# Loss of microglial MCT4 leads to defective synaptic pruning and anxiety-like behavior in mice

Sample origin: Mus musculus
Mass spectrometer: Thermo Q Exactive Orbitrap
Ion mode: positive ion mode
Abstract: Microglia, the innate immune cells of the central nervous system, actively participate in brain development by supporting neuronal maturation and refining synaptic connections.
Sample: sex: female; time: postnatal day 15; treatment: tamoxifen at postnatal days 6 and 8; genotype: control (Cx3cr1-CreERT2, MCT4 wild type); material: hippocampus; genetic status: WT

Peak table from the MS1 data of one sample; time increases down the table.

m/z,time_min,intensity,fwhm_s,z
111.023,0.10,1.0e5,3,-
130.492,0.10,5.3e4,10,-
141.965,0.10,4.6e4,4,-
155.071,0.10,3.4e4,3,-
139.998,0.10,2.8e4,2,-
112.956,0.10,2.6e4,4,-
136.076,0.10,2.6e4,4,-
209.079,0.10,2.2e4,3,-
184.486,0.11,3.3e4,6,-
199.133,0.11,2.6e4,6,-
119.014,0.11,4.7e4,8,-
97.534,0.11,4.0e4,11,-
132.531,0.11,3.7e4,9,-
154.985,0.12,1.4e5,5,-
172.953,0.12,3.4e4,6,-
142.991,0.12,2.9e4,4,-
98.060,0.12,2.8e4,2,-
382.837,0.12,2.5e4,2,-
129.053,0.12,2.4e4,3,-
110.016,0.13,2.0e5,7,-
98.509,0.13,1.6e5,2,-
133.975,0.13,8.4e4,3,-
110.026,0.13,5.5e4,10,-
188.979,0.13,3.6e4,3,-
99.516,0.13,3.2e4,3,-
234.170,0.13,3.0e4,4,-
183.138,0.13,3.0e4,2,-
348.070,0.13,3.0e4,7,-
247.965,0.13,2.9e4,5,-
110.028,0.13,2.7e4,2,-
112.520,0.13,4.5e4,2,-
225.131,0.13,4.0e4,4,-
103.956,0.13,2.8e4,2,-
120.015,0.13,2.8e4,4,-
111.538,0.14,4.5e4,3,-
100.030,0.14,4.2e4,4,-
153.128,0.14,2.6e4,2,-
99.015,0.14,2.2e4,2,-
143.963,0.15,3.4e4,5,-
98.961,0.15,3.2e4,4,-
72.045,0.15,3.0e4,4,-
113.969,0.15,9.0e4,9,-
187.964,0.15,3.9e4,5,-
127.112,0.15,2.8e4,1,-
287.980,0.15,2.5e4,3,-
124.042,0.16,3.6e4,3,-
89.002,0.16,3.5e4,5,-
249.970,0.16,3.4e4,6,-
126.028,0.16,3.4e4,6,-
151.983,0.16,3.2e4,4,-
199.169,0.16,3.0e4,2,-
196.040,0.16,3.0e4,3,-
83.086,0.16,2.8e4,3,-
133.979,0.16,2.7e4,4,-
206.938,0.16,2.5e4,4,-
110.017,0.16,2.1e5,6,-
182.992,0.16,9.0e4,10,-
131.969,0.16,4.3e4,4,-
180.471,0.17,3.4e4,1,-
151.112,0.17,2.9e4,3,-
112.519,0.18,4.0e4,3,-
123.117,0.18,4.3e4,26,-
323.888,0.18,3.7e4,4,-
129.959,0.18,3.7e4,11,-
131.011,0.18,2.9e4,4,-
74.975,0.18,2.8e4,3,-
139.498,0.18,2.7e4,3,-
220.935,0.19,1.8e5,17,-
133.975,0.19,8.8e4,6,-
174.999,0.19,6.3e4,17,-
131.969,0.19,5.0e4,2,-
167.006,0.19,4.1e4,2,-
226.016,0.19,3.1e4,6,-
232.928,0.19,3.0e4,3,-
124.040,0.19,5.1e4,12,-
231.971,0.19,3.5e4,10,-
122.097,0.19,2.8e4,8,-
126.537,0.19,2.8e4,1,-
355.876,0.20,5.6e4,17,-
212.001,0.20,3.9e4,10,-
141.994,0.20,3.6e4,2,-
82.519,0.20,3.5e4,5,-
382.837,0.20,2.9e4,2,-
257.967,0.20,2.7e4,2,-
154.984,0.21,1.7e5,7,-
145.990,0.21,4.4e4,16,-
326.920,0.21,4.1e4,15,-
127.972,0.21,3.8e4,7,-
209.970,0.21,3.6e4,11,-
138.055,0.21,3.3e4,10,-
183.138,0.21,3.2e4,3,-
123.049,0.22,1.6e5,8,-
140.982,0.22,4.8e4,10,-
200.991,0.22,3.9e4,2,-
225.996,0.22,3.7e4,24,-
163.491,0.22,9.4e4,27,-
110.027,0.22,4.3e4,17,-
222.504,0.22,3.6e4,2,-
99.015,0.22,3.0e4,4,-
116.524,0.23,3.8e4,12,-
100.529,0.23,2.9e4,4,-
136.076,0.23,2.7e4,5,-
110.016,0.23,1.8e5,6,-
110.017,0.23,1.7e5,4,-
93.024,0.23,4.0e4,3,-
139.112,0.23,3.7e4,29,-
97.029,0.23,2.7e4,4,-
141.964,0.24,3.8e4,1,-
119.014,0.24,3.8e4,8,-
282.905,0.24,3.6e4,5,-
100.029,0.24,2.8e4,6,-
196.040,0.24,2.8e4,3,-
208.039,0.24,2.1e5,17,-
193.974,0.24,1.3e5,16,-
182.977,0.24,1.0e5,4,-
133.975,0.24,9.5e4,6,-
288.922,0.24,8.9e4,20,-
180.045,0.24,7.3e4,20,-
124.544,0.24,4.9e4,10,-
296.971,0.24,4.4e4,24,-
167.006,0.24,3.5e4,5,-
88.953,0.24,3.4e4,3,-
78.500,0.24,3.1e4,3,-
272.920,0.24,3.0e4,2,-
124.041,0.24,2.7e4,1,-
103.037,0.25,8.4e4,9,-
113.970,0.25,6.1e4,3,-
184.486,0.25,4.1e4,10,-
118.032,0.25,3.8e4,2,-
153.011,0.25,3.7e4,10,-
224.996,0.25,3.1e4,3,-
133.979,0.25,3.1e4,4,-
155.071,0.25,2.7e4,3,-
127.972,0.25,4.6e4,7,-
182.996,0.25,4.4e4,10,-
126.537,0.25,3.3e4,7,-
143.107,0.25,3.3e4,6,-
217.960,0.25,3.0e4,8,-
287.980,0.25,2.6e4,3,-
81.519,0.26,1.8e5,3,-
104.107,0.27,7.9e4,5,-
173.079,0.27,5.6e4,19,-
183.982,0.27,5.1e4,8,-
247.965,0.27,3.9e4,5,-
159.102,0.27,3.6e4,3,-
195.099,0.27,3.4e4,2,-
157.123,0.27,3.3e4,7,-
227.201,0.27,3.2e4,3,-
107.951,0.27,3.0e4,3,-
188.979,0.27,3.0e4,5,-
127.982,0.27,2.9e4,3,-
208.944,0.27,2.8e4,2,-
154.984,0.28,1.6e5,7,-
183.986,0.28,1.1e5,4,-
126.028,0.28,3.7e4,16,-
225.132,0.28,3.4e4,8,-
139.999,0.28,3.3e4,7,-
122.097,0.28,3.1e4,3,-
269.247,0.28,2.5e4,4,-
141.953,0.28,4.6e4,4,-
211.132,0.28,3.3e4,10,-
172.953,0.28,2.8e4,5,-
169.008,0.28,2.3e4,3,-
111.024,0.29,9.3e4,11,-
173.960,0.29,4.1e4,3,-
106.992,0.29,4.1e4,18,-
181.084,0.29,4.0e4,7,-
170.958,0.29,4.0e4,14,-
125.973,0.29,3.4e4,2,-
257.968,0.29,3.2e4,11,-
151.983,0.29,3.0e4,4,-
67.996,0.29,2.9e4,2,-
89.011,0.29,2.7e4,2,-
131.082,0.29,2.5e4,2,-
141.965,0.29,3.9e4,8,-
143.963,0.29,3.6e4,3,-
197.154,0.29,3.2e4,3,-
87.055,0.29,3.0e4,7,-
119.025,0.30,4.0e4,9,-
101.012,0.30,2.5e4,3,-
88.509,0.31,3.3e5,22,-
154.984,0.31,1.5e5,5,-
211.169,0.31,3.2e4,5,-
124.041,0.31,2.7e4,4,-
70.065,0.31,2.6e4,4,-
83.058,0.31,8.4e4,12,-
188.458,0.31,4.4e4,17,-
85.029,0.31,3.2e4,5,-
121.101,0.31,3.1e4,5,-
200.991,0.31,3.1e4,3,-
68.993,0.32,3.2e5,5,-
130.492,0.32,4.2e4,4,-
189.980,0.32,3.9e4,2,-
169.123,0.32,3.9e4,4,-
234.170,0.32,3.4e4,4,-
97.029,0.32,2.8e4,4,-
116.524,0.33,4.1e4,7,-
222.504,0.33,3.0e4,3,-
113.969,0.33,1.0e5,3,-
121.027,0.33,2.8e4,6,-
